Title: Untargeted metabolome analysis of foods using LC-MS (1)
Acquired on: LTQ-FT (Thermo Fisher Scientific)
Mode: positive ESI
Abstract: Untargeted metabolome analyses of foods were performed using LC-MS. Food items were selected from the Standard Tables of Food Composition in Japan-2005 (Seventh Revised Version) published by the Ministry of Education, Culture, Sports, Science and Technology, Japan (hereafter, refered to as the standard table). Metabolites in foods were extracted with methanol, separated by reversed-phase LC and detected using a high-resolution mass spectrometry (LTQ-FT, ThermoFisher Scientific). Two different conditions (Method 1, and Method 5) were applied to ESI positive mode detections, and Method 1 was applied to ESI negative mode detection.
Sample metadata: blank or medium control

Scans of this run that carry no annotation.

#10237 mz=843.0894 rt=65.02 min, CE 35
Peak m/z | height
--- | ---
576.812 | 100
762.564 | 75
816.073 | 73
828.392 | 73

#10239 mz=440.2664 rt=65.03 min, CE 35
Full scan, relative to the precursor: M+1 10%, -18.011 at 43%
Peak m/z | height
--- | ---
422.299 | 100
405.171 | 86
387.275 | 63
188.908 | 55
187.201 | 53
394.737 | 38
276.877 | 37
383.977 | 34
261.311 | 33
333.414 | 33

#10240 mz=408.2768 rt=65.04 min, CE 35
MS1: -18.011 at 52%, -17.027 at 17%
Peak m/z | height
--- | ---
390.349 | 100
391.217 | 75
306.183 | 59
277.102 | 32
355.296 | 26
359.350 | 26
332.823 | 23
165.143 | 17
271.044 | 14
143.051 | 14

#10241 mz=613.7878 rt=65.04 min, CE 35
Peak m/z | height
--- | ---
595.354 | 100
596.219 | 69
355.054 | 69
557.894 | 46
447.093 | 45
592.102 | 40
500.540 | 31
543.096 | 25
369.005 | 21
533.236 | 19

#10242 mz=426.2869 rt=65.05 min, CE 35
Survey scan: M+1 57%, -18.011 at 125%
Peak m/z | height
--- | ---
408.277 | 100
145.000 | 23
354.177 | 20
336.358 | 19
385.227 | 19
327.185 | 17
380.223 | 17
409.495 | 17
228.005 | 16
363.336 | 13

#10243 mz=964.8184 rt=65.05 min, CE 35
Peak m/z | height
--- | ---
674.193 | 100
936.037 | 92
739.289 | 85
832.440 | 46
630.481 | 26

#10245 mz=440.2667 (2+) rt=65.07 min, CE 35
Peak m/z | height
--- | ---
422.269 | 100
425.240 | 76
366.138 | 63
376.726 | 53
388.139 | 49
386.714 | 41
260.143 | 41
295.083 | 35
165.253 | 33
326.169 | 29

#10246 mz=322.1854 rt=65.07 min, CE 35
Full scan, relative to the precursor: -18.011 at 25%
Peak m/z | height
--- | ---
303.905 | 100
305.142 | 36
281.134 | 33
220.817 | 30
169.995 | 23
280.027 | 9
240.062 | 7
233.953 | 7
222.133 | 6
253.097 | 6

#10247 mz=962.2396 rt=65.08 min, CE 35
Peak m/z | height
--- | ---
777.947 | 100

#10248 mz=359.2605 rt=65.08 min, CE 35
Peak m/z | height
--- | ---
341.283 | 100
323.323 | 27
301.254 | 12
251.234 | 11
225.079 | 11
342.162 | 9
317.085 | 9
173.034 | 7
296.245 | 6
270.990 | 5

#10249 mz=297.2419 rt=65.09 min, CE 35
Peak m/z | height
--- | ---
279.227 | 100
239.162 | 10
261.284 | 7
255.154 | 6
255.959 | 4
223.161 | 4
235.275 | 4
269.246 | 3
243.267 | 3
183.074 | 3

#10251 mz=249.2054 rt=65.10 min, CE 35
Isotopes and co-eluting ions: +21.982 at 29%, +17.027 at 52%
Peak m/z | height
--- | ---
173.018 | 100
159.076 | 11
230.984 | 8
175.050 | 5
118.905 | 4
176.054 | 3

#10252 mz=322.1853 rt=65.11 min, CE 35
Peak m/z | height
--- | ---
281.092 | 100
304.027 | 84
165.130 | 61
264.055 | 44
260.170 | 39
235.155 | 38
291.134 | 34
209.197 | 33
188.221 | 31
312.932 | 28

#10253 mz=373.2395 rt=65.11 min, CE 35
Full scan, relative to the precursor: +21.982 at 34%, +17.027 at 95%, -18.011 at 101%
Peak m/z | height
--- | ---
355.132 | 100
337.280 | 22
356.051 | 16
281.254 | 14
363.702 | 12
327.258 | 10
349.870 | 10
173.161 | 8
143.153 | 8
245.218 | 7

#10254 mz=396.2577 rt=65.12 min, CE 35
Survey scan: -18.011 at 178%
Peak m/z | height
--- | ---
378.233 | 100
379.340 | 52
350.213 | 17
176.975 | 17
298.797 | 10
198.029 | 8
199.191 | 8
316.774 | 7
151.150 | 7
351.273 | 6

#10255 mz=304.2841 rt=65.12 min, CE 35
Peak m/z | height
--- | ---
121.945 | 100
287.005 | 40
263.008 | 26
286.052 | 25
215.064 | 13
273.292 | 12
265.959 | 11
268.289 | 9
117.892 | 6
208.235 | 5

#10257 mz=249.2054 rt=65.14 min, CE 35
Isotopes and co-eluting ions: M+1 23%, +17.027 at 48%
Peak m/z | height
--- | ---
172.928 | 100
175.002 | 9
116.904 | 8
231.172 | 7
100.945 | 4

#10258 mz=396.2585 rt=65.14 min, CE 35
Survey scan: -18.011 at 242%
Peak m/z | height
--- | ---
378.401 | 100
379.303 | 36
377.727 | 29
369.252 | 23
360.133 | 20
301.036 | 17
375.894 | 15
125.004 | 15
201.098 | 13
267.870 | 11

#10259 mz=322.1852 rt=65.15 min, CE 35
Peak m/z | height
--- | ---
281.144 | 100
313.385 | 34
272.824 | 31
280.028 | 26
223.924 | 16
101.088 | 15
208.250 | 14
227.012 | 11
286.135 | 9
181.978 | 7

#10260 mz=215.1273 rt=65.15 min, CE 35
Peak m/z | height
--- | ---
197.183 | 100
97.002 | 75
123.024 | 34
180.848 | 31
121.160 | 30
155.038 | 17
156.864 | 16
198.196 | 12
110.842 | 12
171.810 | 8

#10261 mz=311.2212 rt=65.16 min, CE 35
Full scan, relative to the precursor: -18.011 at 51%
Peak m/z | height
--- | ---
293.151 | 100
275.190 | 16
294.332 | 10
289.231 | 4
237.072 | 4
197.106 | 3
209.051 | 3
294.950 | 3

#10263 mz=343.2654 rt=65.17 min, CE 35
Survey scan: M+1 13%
Peak m/z | height
--- | ---
325.294 | 100
323.212 | 4

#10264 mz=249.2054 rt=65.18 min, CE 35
Peak m/z | height
--- | ---
172.905 | 100
115.014 | 25
100.887 | 12
221.002 | 7
175.101 | 5
203.246 | 4

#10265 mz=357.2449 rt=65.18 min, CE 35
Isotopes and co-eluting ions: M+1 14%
Peak m/z | height
--- | ---
339.226 | 100
321.349 | 6
245.118 | 5
315.952 | 3

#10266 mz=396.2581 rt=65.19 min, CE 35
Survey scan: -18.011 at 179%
Peak m/z | height
--- | ---
378.227 | 100
321.946 | 27
306.772 | 17
293.101 | 14
209.236 | 13
360.667 | 12
275.119 | 12
321.045 | 9
342.118 | 9
164.880 | 7

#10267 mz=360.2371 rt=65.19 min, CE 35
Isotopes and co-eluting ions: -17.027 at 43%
Peak m/z | height
--- | ---
342.273 | 100
289.122 | 66
343.002 | 53
325.124 | 50
311.040 | 34
341.390 | 28
233.042 | 24
247.192 | 23
275.165 | 21
146.852 | 17

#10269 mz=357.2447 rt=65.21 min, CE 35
Peak m/z | height
--- | ---
339.200 | 100
321.242 | 4

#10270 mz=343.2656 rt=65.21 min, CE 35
Peak m/z | height
--- | ---
325.263 | 100
307.088 | 7
326.038 | 5

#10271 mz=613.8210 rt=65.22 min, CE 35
Peak m/z | height
--- | ---
595.072 | 100
592.601 | 47
596.222 | 46
578.424 | 43
523.426 | 38
424.457 | 31
464.991 | 30
513.413 | 26
465.741 | 24
556.477 | 22

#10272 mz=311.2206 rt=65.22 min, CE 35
Peak m/z | height
--- | ---
293.273 | 100
275.140 | 14
289.967 | 4
270.043 | 4
265.249 | 4
235.229 | 4
183.172 | 4
253.063 | 3
217.171 | 3
